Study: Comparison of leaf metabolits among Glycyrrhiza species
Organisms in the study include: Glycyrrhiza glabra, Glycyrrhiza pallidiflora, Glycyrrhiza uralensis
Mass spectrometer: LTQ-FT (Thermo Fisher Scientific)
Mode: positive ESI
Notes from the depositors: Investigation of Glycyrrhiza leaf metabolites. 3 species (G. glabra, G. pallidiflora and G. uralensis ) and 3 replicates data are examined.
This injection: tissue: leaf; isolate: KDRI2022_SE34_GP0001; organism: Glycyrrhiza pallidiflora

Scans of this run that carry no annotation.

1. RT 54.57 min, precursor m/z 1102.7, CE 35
485.3 [0.17]
486.2 [0.21]
607.3 [0.10]
647.3 [0.25]
648.3 [0.28]
665.3 [0.64]
666.3 [1.00]
893.4 [0.12]
1044.6 [0.25]
1084.7 [0.48]

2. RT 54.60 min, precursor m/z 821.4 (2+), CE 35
668.2 [0.49]
682.2 [0.97]
691.1 [0.55]
733.7 [0.47]
739.1 [0.68]
804.4 [0.70]
812.4 [0.60]
813.2 [1.00]
1226.5 [0.59]
1246.6 [0.61]

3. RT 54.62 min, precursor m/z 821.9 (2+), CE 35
668.5 [0.61]
682.3 [0.52]
683.0 [0.50]
739.0 [0.44]
804.3 [0.52]
812.8 [1.00]
813.6 [0.38]
1169.5 [0.34]
1226.6 [0.41]
1246.6 [0.34]

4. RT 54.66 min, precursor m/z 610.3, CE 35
195.1 [0.14]
365.2 [0.10]
368.2 [0.10]
397.2 [0.78]
398.3 [0.25]
436.2 [0.13]
448.2 [1.00]
449.2 [0.31]
577.3 [0.17]
578.3 [0.09]

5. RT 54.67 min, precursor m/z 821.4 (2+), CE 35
668.5 [0.60]
677.0 [0.42]
682.2 [0.56]
738.9 [0.35]
804.4 [0.71]
812.7 [1.00]
1133.5 [0.36]
1169.5 [0.41]
1226.5 [0.40]
1246.6 [0.46]

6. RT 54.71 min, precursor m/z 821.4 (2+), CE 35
668.5 [0.48]
682.5 [0.68]
739.0 [0.55]
804.4 [0.55]
812.7 [1.00]
813.6 [0.34]
1169.5 [0.30]
1226.5 [0.40]
1227.5 [0.29]
1246.6 [0.34]

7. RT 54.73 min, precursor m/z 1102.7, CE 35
339.2 [0.11]
485.3 [0.25]
486.4 [0.28]
607.2 [0.09]
647.3 [0.21]
648.4 [0.30]
665.3 [0.83]
666.3 [1.00]
1044.4 [0.32]
1084.5 [0.64]

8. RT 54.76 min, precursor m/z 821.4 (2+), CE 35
668.3 [0.32]
682.5 [0.61]
733.6 [0.30]
739.1 [0.49]
799.2 [0.39]
804.5 [0.56]
812.6 [1.00]
1169.5 [0.31]
1226.5 [0.36]
1246.6 [0.29]

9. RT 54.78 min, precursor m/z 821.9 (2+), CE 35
668.3 [0.38]
682.5 [0.73]
691.0 [0.28]
739.0 [0.39]
804.3 [0.39]
805.1 [0.32]
812.7 [1.00]
1169.5 [0.36]
1226.5 [0.37]
1246.6 [0.33]

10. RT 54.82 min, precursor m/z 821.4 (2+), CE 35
682.5 [1.00]
733.7 [0.45]
739.0 [0.78]
804.3 [0.96]
812.4 [0.57]
813.1 [0.76]
1133.6 [0.42]
1169.4 [0.57]
1226.5 [0.72]
1246.6 [0.49]

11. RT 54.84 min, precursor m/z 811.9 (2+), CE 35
666.6 [0.14]
680.3 [0.50]
681.0 [0.26]
722.9 [0.14]
736.8 [1.00]
737.5 [0.62]
788.7 [0.28]
794.1 [0.11]
1165.6 [0.19]
1166.6 [0.10]

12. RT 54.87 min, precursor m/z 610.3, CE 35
195.1 [0.14]
365.3 [0.10]
368.2 [0.11]
397.2 [0.72]
398.2 [0.35]
436.2 [0.13]
448.2 [1.00]
449.2 [0.44]
577.3 [0.15]
578.3 [0.13]

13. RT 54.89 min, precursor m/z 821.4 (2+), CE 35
668.5 [0.56]
682.5 [0.77]
733.6 [0.26]
739.1 [0.41]
804.3 [0.52]
812.7 [1.00]
1133.5 [0.34]
1169.5 [0.33]
1226.5 [0.45]
1246.6 [0.37]

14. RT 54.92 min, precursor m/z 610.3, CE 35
195.1 [0.13]
365.3 [0.10]
368.2 [0.08]
397.2 [0.73]
398.3 [0.24]
436.2 [0.14]
448.2 [1.00]
449.2 [0.30]
577.3 [0.16]
578.4 [0.09]

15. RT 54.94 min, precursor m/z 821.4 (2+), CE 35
668.5 [0.82]
682.3 [0.91]
739.1 [0.68]
799.1 [0.43]
804.1 [0.60]
813.1 [1.00]
1133.5 [0.44]
1169.5 [0.46]
1226.5 [0.83]
1246.6 [0.55]

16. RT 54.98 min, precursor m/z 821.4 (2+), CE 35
668.5 [0.47]
682.5 [0.60]
739.1 [0.30]
799.3 [0.33]
804.2 [0.38]
812.7 [1.00]
1133.5 [0.34]
1169.5 [0.35]
1226.5 [0.43]
1246.6 [0.31]

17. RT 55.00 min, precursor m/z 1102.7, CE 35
485.4 [0.11]
486.3 [0.13]
607.4 [0.09]
647.4 [0.22]
648.4 [0.34]
665.3 [0.71]
666.3 [1.00]
892.4 [0.12]
1044.5 [0.24]
1084.7 [0.48]

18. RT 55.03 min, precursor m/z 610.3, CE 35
195.1 [0.13]
365.3 [0.10]
368.2 [0.09]
397.2 [0.75]
398.2 [0.28]
436.1 [0.15]
448.2 [1.00]
449.2 [0.34]
577.3 [0.17]
578.3 [0.09]

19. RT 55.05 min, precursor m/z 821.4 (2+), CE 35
668.3 [0.27]
682.5 [0.74]
739.0 [0.47]
799.1 [0.28]
804.6 [0.57]
812.7 [1.00]
1133.5 [0.33]
1169.6 [0.43]
1226.5 [0.40]
1246.5 [0.35]

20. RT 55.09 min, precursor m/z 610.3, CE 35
195.1 [0.14]
365.2 [0.09]
368.2 [0.09]
397.3 [0.79]
398.3 [0.23]
436.1 [0.15]
448.2 [1.00]
449.2 [0.31]
577.3 [0.17]
578.3 [0.08]

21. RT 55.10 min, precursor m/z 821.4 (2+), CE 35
668.6 [0.56]
682.6 [0.87]
725.1 [0.34]
739.4 [0.34]
804.5 [0.73]
812.7 [1.00]
1133.5 [0.40]
1169.5 [0.46]
1226.5 [0.56]
1246.6 [0.43]

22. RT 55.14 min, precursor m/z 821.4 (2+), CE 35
668.3 [0.44]
682.3 [0.48]
682.9 [0.33]
725.0 [0.27]
804.1 [0.65]
812.7 [1.00]
1133.5 [0.40]
1169.5 [0.48]
1226.5 [0.45]
1246.6 [0.46]

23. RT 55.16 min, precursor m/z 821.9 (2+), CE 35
668.3 [0.33]
682.5 [0.68]
739.1 [0.34]
804.3 [0.50]
812.7 [1.00]
813.6 [0.31]
1133.6 [0.29]
1169.5 [0.27]
1226.5 [0.40]
1246.7 [0.30]

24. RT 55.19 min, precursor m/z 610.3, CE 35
195.1 [0.14]
365.2 [0.10]
368.1 [0.10]
397.3 [0.77]
398.3 [0.26]
436.2 [0.14]
448.2 [1.00]
449.2 [0.33]
577.3 [0.17]
578.3 [0.09]

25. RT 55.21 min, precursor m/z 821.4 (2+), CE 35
478.3 [0.23]
668.6 [0.59]
682.5 [0.71]
725.0 [0.26]
804.2 [0.52]
812.7 [1.00]
1133.5 [0.38]
1169.5 [0.38]
1226.5 [0.44]
1246.6 [0.41]

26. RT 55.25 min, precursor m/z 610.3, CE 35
195.1 [0.15]
365.3 [0.11]
368.2 [0.10]
397.2 [0.76]
398.2 [0.37]
436.2 [0.12]
448.2 [1.00]
449.2 [0.44]
577.3 [0.16]
578.3 [0.11]

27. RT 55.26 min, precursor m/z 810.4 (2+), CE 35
666.0 [0.14]
680.0 [0.60]
722.6 [0.16]
736.5 [1.00]
788.1 [0.16]
793.4 [0.06]
1065.5 [0.10]
1164.5 [0.20]
1165.6 [0.08]
1221.6 [0.09]

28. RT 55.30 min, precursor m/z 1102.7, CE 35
485.3 [0.14]
486.3 [0.27]
607.2 [0.11]
647.4 [0.21]
648.4 [0.25]
665.3 [0.78]
666.3 [1.00]
892.4 [0.11]
1044.5 [0.22]
1084.6 [0.55]

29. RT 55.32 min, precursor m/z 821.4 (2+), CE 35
668.5 [0.68]
682.5 [0.98]
739.0 [0.54]
799.1 [0.40]
804.3 [0.80]
812.7 [1.00]
1133.6 [0.37]
1169.5 [0.43]
1226.6 [0.48]
1246.7 [0.44]

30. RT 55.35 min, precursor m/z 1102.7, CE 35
486.3 [0.21]
608.4 [0.10]
647.3 [0.17]
648.4 [0.30]
665.3 [0.85]
666.4 [1.00]
892.5 [0.10]
893.5 [0.15]
1044.3 [0.30]
1084.7 [0.42]
